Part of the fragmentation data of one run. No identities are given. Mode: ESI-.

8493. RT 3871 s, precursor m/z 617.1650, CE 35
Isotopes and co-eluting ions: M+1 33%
  Mz: 409.1547, rel: 1.000
  Mz: 453.2457, rel: 0.151
  Mz: 471.0896, rel: 0.069
  Mz: 573.2270, rel: 0.685
  Mz: 599.2982, rel: 0.046

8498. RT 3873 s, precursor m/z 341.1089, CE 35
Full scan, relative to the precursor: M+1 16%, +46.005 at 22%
  Mz: 101.1222, rel: 0.065
  Mz: 113.0722, rel: 0.290
  Mz: 118.9844, rel: 0.127
  Mz: 125.0160, rel: 0.046
  Mz: 130.9707, rel: 0.073
  Mz: 143.0500, rel: 0.156
  Mz: 160.9441, rel: 0.233
  Mz: 179.0188, rel: 1.000
  Mz: 197.9723, rel: 0.059
  Mz: 199.0810, rel: 0.052
  Mz: 225.0253, rel: 0.065
  Mz: 251.1584, rel: 0.045
  Mz: 269.1089, rel: 0.042
  Mz: 279.2692, rel: 0.111
  Mz: 283.2036, rel: 0.048
  Mz: 295.2328, rel: 0.078
  Mz: 297.1629, rel: 0.237
  Mz: 305.0887, rel: 0.044
  Mz: 322.3037, rel: 0.118
  Mz: 323.1940, rel: 0.556
  Mz: 325.2169, rel: 0.237
  Mz: 326.2604, rel: 0.111

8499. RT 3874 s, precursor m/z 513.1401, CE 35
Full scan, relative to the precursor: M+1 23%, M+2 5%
  Mz: 163.0647, rel: 0.544
  Mz: 187.1889, rel: 0.058
  Mz: 325.1373, rel: 0.045
  Mz: 349.1500, rel: 1.000
  Mz: 453.4175, rel: 0.058
  Mz: 467.0612, rel: 0.063
  Mz: 469.1893, rel: 0.455
  Mz: 471.1877, rel: 0.079
  Mz: 495.2616, rel: 0.107

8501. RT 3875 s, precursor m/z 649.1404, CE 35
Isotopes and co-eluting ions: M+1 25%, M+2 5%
  Mz: 606.2267, rel: 1.000
  Mz: 612.4581, rel: 0.047
  Mz: 627.7205, rel: 0.044
  Mz: 632.4144, rel: 0.054

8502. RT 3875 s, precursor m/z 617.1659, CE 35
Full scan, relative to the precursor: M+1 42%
  Mz: 289.0753, rel: 0.093
  Mz: 290.0014, rel: 0.063
  Mz: 409.1431, rel: 0.380
  Mz: 410.2126, rel: 1.000
  Mz: 453.4552, rel: 0.050
  Mz: 454.3411, rel: 0.091
  Mz: 472.1728, rel: 0.061
  Mz: 573.5961, rel: 0.192
  Mz: 574.3481, rel: 0.670

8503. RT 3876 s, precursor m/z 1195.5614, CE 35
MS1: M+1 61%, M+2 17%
  Mz: 354.8655, rel: 0.142
  Mz: 715.7050, rel: 0.091
  Mz: 723.2387, rel: 0.077
  Mz: 831.4338, rel: 0.171
  Mz: 867.3304, rel: 0.113
  Mz: 871.4448, rel: 0.084
  Mz: 885.5238, rel: 0.106
  Mz: 915.1776, rel: 0.099
  Mz: 1133.4058, rel: 1.000
  Mz: 1177.0935, rel: 0.518

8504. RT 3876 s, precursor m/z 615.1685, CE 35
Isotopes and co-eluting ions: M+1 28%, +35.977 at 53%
  Mz: 307.1156, rel: 0.146
  Mz: 325.1753, rel: 0.118
  Mz: 349.1744, rel: 0.042
  Mz: 408.8944, rel: 0.051
  Mz: 425.1398, rel: 0.138
  Mz: 427.1676, rel: 0.496
  Mz: 451.1782, rel: 0.167
  Mz: 466.9947, rel: 0.055
  Mz: 469.2482, rel: 1.000
  Mz: 471.1551, rel: 0.729
  Mz: 495.1780, rel: 0.110
  Mz: 509.1942, rel: 0.283
  Mz: 513.0304, rel: 0.198
  Mz: 531.4037, rel: 0.049
  Mz: 541.2299, rel: 0.046
  Mz: 547.0557, rel: 0.079
  Mz: 553.1749, rel: 0.258
  Mz: 571.2636, rel: 0.151
  Mz: 573.1546, rel: 0.042
  Mz: 596.3134, rel: 0.181
  Mz: 597.3222, rel: 0.177

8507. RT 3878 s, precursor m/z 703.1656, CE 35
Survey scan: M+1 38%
  Mz: 451.2189, rel: 0.070
  Mz: 617.1130, rel: 0.045
  Mz: 659.1373, rel: 1.000

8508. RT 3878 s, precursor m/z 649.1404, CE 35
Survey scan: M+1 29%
  Mz: 606.2558, rel: 1.000
  Mz: 632.0998, rel: 0.082

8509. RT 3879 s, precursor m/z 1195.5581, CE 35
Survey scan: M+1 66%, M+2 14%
  Mz: 764.9596, rel: 0.063
  Mz: 769.0823, rel: 0.071
  Mz: 822.5791, rel: 0.108
  Mz: 992.8351, rel: 0.063
  Mz: 1132.8347, rel: 0.351
  Mz: 1133.6345, rel: 0.425
  Mz: 1150.8427, rel: 0.176
  Mz: 1177.3884, rel: 1.000

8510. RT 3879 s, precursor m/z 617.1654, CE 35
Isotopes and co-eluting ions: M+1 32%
  Mz: 211.1302, rel: 0.042
  Mz: 289.1115, rel: 0.047
  Mz: 409.2095, rel: 0.440
  Mz: 410.2687, rel: 1.000
  Mz: 453.0836, rel: 0.139
  Mz: 454.1505, rel: 0.136
  Mz: 574.1645, rel: 0.812
  Mz: 600.1876, rel: 0.064

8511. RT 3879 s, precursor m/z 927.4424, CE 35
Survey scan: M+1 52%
  Mz: 309.1791, rel: 0.381
  Mz: 327.2313, rel: 0.401
  Mz: 353.2617, rel: 0.051
  Mz: 459.0839, rel: 0.056
  Mz: 545.2686, rel: 0.163
  Mz: 563.3611, rel: 0.138
  Mz: 589.2656, rel: 0.094
  Mz: 651.2442, rel: 0.056
  Mz: 695.2933, rel: 0.109
  Mz: 711.2716, rel: 0.076
  Mz: 795.4069, rel: 0.183
  Mz: 799.4439, rel: 0.046
  Mz: 820.8598, rel: 0.130
  Mz: 821.4675, rel: 0.564
  Mz: 838.8469, rel: 0.228
  Mz: 839.5318, rel: 0.954
  Mz: 849.5131, rel: 0.041
  Mz: 850.8349, rel: 0.048
  Mz: 865.1708, rel: 0.053
  Mz: 883.1392, rel: 0.515
  Mz: 900.6013, rel: 0.111
  Mz: 909.2937, rel: 1.000

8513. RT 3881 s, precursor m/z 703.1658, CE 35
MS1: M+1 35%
  Mz: 451.1890, rel: 0.077
  Mz: 659.0631, rel: 1.000

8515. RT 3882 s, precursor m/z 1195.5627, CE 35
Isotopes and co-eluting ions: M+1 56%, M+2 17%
  Mz: 821.9218, rel: 1.000
  Mz: 885.8801, rel: 0.488
  Mz: 1066.1622, rel: 0.323
  Mz: 1134.2056, rel: 0.505
  Mz: 1134.8635, rel: 0.324
  Mz: 1136.4327, rel: 0.536
  Mz: 1164.4617, rel: 0.561
  Mz: 1178.3523, rel: 0.324
  Mz: 1179.0278, rel: 0.369

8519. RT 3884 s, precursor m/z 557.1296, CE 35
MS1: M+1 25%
  Mz: 513.1938, rel: 1.000

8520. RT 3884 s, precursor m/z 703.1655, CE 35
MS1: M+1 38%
  Mz: 452.1778, rel: 0.063
  Mz: 618.0156, rel: 0.058
  Mz: 658.3216, rel: 0.072
  Mz: 659.5222, rel: 0.355
  Mz: 660.2426, rel: 1.000

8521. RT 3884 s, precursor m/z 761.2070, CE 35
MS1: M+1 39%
  Mz: 410.1552, rel: 0.123
  Mz: 427.1171, rel: 0.363
  Mz: 428.2692, rel: 0.279
  Mz: 470.2073, rel: 0.131
  Mz: 471.3760, rel: 0.072
  Mz: 510.4498, rel: 0.081
  Mz: 571.0884, rel: 0.335
  Mz: 572.1930, rel: 0.660
  Mz: 573.2153, rel: 0.290
  Mz: 574.1837, rel: 0.544
  Mz: 614.9750, rel: 0.271
  Mz: 616.2612, rel: 1.000
  Mz: 617.2944, rel: 0.072
  Mz: 618.0430, rel: 0.309
  Mz: 621.4271, rel: 0.175
  Mz: 656.2368, rel: 0.317
  Mz: 660.1320, rel: 0.118
  Mz: 700.1973, rel: 0.092
  Mz: 717.0466, rel: 0.106
  Mz: 718.0778, rel: 0.245
  Mz: 743.2381, rel: 0.135
  Mz: 744.3550, rel: 0.168

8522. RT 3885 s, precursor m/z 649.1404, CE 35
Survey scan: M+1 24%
  Mz: 255.1980, rel: 0.049
  Mz: 300.0939, rel: 0.041
  Mz: 315.2695, rel: 0.066
  Mz: 415.3195, rel: 0.065
  Mz: 439.3940, rel: 0.043
  Mz: 489.1842, rel: 0.050
  Mz: 495.0336, rel: 0.069
  Mz: 517.6722, rel: 0.050
  Mz: 519.1454, rel: 0.042
  Mz: 527.3080, rel: 0.044
  Mz: 552.9856, rel: 0.055
  Mz: 589.0283, rel: 0.125
  Mz: 604.4751, rel: 0.053
  Mz: 605.3174, rel: 0.118
  Mz: 606.2769, rel: 0.088
  Mz: 607.2504, rel: 1.000
  Mz: 609.1843, rel: 0.042
  Mz: 615.1837, rel: 0.160
  Mz: 615.9587, rel: 0.093
  Mz: 630.8796, rel: 0.051
  Mz: 632.3140, rel: 0.122
  Mz: 633.2469, rel: 0.321

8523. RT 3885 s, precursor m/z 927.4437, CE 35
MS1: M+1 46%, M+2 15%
  Mz: 293.1238, rel: 0.079
  Mz: 309.1767, rel: 0.171
  Mz: 327.1941, rel: 0.500
  Mz: 441.1697, rel: 0.061
  Mz: 535.5688, rel: 0.046
  Mz: 545.3173, rel: 0.260
  Mz: 563.3397, rel: 0.122
  Mz: 589.3232, rel: 0.111
  Mz: 695.3636, rel: 0.073
  Mz: 745.1413, rel: 0.045
  Mz: 777.6504, rel: 0.044
  Mz: 795.4398, rel: 0.104
  Mz: 799.3658, rel: 0.057
  Mz: 807.5739, rel: 0.068
  Mz: 821.3943, rel: 0.633
  Mz: 839.4305, rel: 1.000
  Mz: 865.2922, rel: 0.113
  Mz: 883.4285, rel: 0.257
  Mz: 909.4786, rel: 0.633

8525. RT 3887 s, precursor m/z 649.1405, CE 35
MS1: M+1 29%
  Mz: 605.1795, rel: 1.000

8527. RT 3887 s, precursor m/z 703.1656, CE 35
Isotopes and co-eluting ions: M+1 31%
  Mz: 452.2822, rel: 0.051
  Mz: 658.1929, rel: 0.041
  Mz: 659.6255, rel: 0.377
  Mz: 660.2289, rel: 1.000

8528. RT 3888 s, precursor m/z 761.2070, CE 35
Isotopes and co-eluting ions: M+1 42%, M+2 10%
  Mz: 410.3528, rel: 0.070
  Mz: 427.3276, rel: 0.340
  Mz: 428.2773, rel: 0.424
  Mz: 454.1533, rel: 0.125
  Mz: 470.1080, rel: 0.142
  Mz: 473.2373, rel: 0.103
  Mz: 510.2474, rel: 0.114
  Mz: 571.3422, rel: 0.305
  Mz: 572.1263, rel: 0.643
  Mz: 573.1280, rel: 0.156
  Mz: 574.3041, rel: 1.000
  Mz: 615.4354, rel: 0.378
  Mz: 616.1511, rel: 0.954
  Mz: 617.1072, rel: 0.118
  Mz: 618.1683, rel: 0.346
  Mz: 621.6082, rel: 0.180
  Mz: 655.7126, rel: 0.085
  Mz: 656.4387, rel: 0.204
  Mz: 700.1289, rel: 0.085
  Mz: 718.1126, rel: 0.348
  Mz: 743.3367, rel: 0.374
  Mz: 744.3900, rel: 0.101

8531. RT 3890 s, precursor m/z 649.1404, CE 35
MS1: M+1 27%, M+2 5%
  Mz: 605.1995, rel: 1.000

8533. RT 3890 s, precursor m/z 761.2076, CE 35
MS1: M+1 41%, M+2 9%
  Mz: 409.2464, rel: 0.132
  Mz: 427.1287, rel: 0.541
  Mz: 451.1581, rel: 0.044
  Mz: 453.1696, rel: 0.086
  Mz: 469.2776, rel: 0.119
  Mz: 495.0438, rel: 0.046
  Mz: 509.1713, rel: 0.125
  Mz: 571.1845, rel: 0.689
  Mz: 573.3210, rel: 0.660
  Mz: 615.2034, rel: 1.000
  Mz: 617.0995, rel: 0.509
  Mz: 621.4168, rel: 0.054
  Mz: 655.3159, rel: 0.284
  Mz: 659.1682, rel: 0.109
  Mz: 699.0040, rel: 0.134
  Mz: 717.1911, rel: 0.180

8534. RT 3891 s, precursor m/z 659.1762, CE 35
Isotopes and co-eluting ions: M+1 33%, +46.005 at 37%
  Mz: 451.2276, rel: 1.000
  Mz: 513.2011, rel: 0.062
  Mz: 573.1708, rel: 0.048
  Mz: 575.2868, rel: 0.044
  Mz: 583.2584, rel: 0.065
  Mz: 615.1269, rel: 0.330
  Mz: 627.2385, rel: 0.071
  Mz: 637.4357, rel: 0.048

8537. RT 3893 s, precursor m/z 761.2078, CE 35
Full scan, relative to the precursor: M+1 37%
  Mz: 409.2789, rel: 0.176
  Mz: 427.2605, rel: 0.479
  Mz: 451.1572, rel: 0.089
  Mz: 453.2751, rel: 0.069
  Mz: 469.2401, rel: 0.193
  Mz: 471.1337, rel: 0.063
  Mz: 509.1974, rel: 0.124
  Mz: 571.0980, rel: 0.693
  Mz: 573.2170, rel: 0.652
  Mz: 597.2216, rel: 0.070
  Mz: 615.1538, rel: 1.000
  Mz: 617.0909, rel: 0.448
  Mz: 655.3186, rel: 0.227
  Mz: 658.9405, rel: 0.078
  Mz: 699.1910, rel: 0.075
  Mz: 716.6730, rel: 0.092
  Mz: 717.3437, rel: 0.129
  Mz: 743.1486, rel: 0.058

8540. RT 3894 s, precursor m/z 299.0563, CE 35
  Mz: 255.2117, rel: 0.052
  Mz: 281.1326, rel: 0.052
  Mz: 284.1325, rel: 1.000

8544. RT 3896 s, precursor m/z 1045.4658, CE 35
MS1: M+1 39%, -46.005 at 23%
  Mz: 394.4568, rel: 0.395
  Mz: 457.4207, rel: 0.185
  Mz: 545.3890, rel: 0.243
  Mz: 605.1768, rel: 0.341
  Mz: 714.7250, rel: 0.778
  Mz: 735.6653, rel: 0.626
  Mz: 766.4552, rel: 0.262
  Mz: 921.1250, rel: 0.279
  Mz: 953.6451, rel: 0.340
  Mz: 980.8231, rel: 0.185
  Mz: 1001.1973, rel: 1.000

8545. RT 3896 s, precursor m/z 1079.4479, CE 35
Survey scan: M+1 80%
  Mz: 337.3149, rel: 0.489
  Mz: 587.3683, rel: 0.453
  Mz: 631.2019, rel: 0.223
  Mz: 727.2426, rel: 0.294
  Mz: 828.9531, rel: 0.240
  Mz: 893.6322, rel: 1.000
  Mz: 899.3112, rel: 0.524
  Mz: 900.8734, rel: 0.276
  Mz: 990.6143, rel: 0.365
  Mz: 991.7013, rel: 0.382
  Mz: 994.6924, rel: 0.454
  Mz: 1007.9957, rel: 0.293
  Mz: 1035.2859, rel: 0.646
  Mz: 1042.8414, rel: 0.261
  Mz: 1047.0359, rel: 0.293
  Mz: 1061.0409, rel: 0.914

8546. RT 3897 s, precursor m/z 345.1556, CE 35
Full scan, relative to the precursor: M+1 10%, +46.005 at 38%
  Mz: 161.0313, rel: 0.141
  Mz: 183.0804, rel: 0.242
  Mz: 281.0011, rel: 0.046
  Mz: 299.1615, rel: 0.046
  Mz: 301.2339, rel: 1.000

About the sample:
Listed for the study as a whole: Petroselinum crispum, blank sample
MS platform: LTQ-FT (Thermo Fisher Scientific)
Sample: tissue: shoot; organism: Petroselinum crispum; treatment: greenhouse grown, 15N labeled
Dataset: LC-MS analysis of parsley
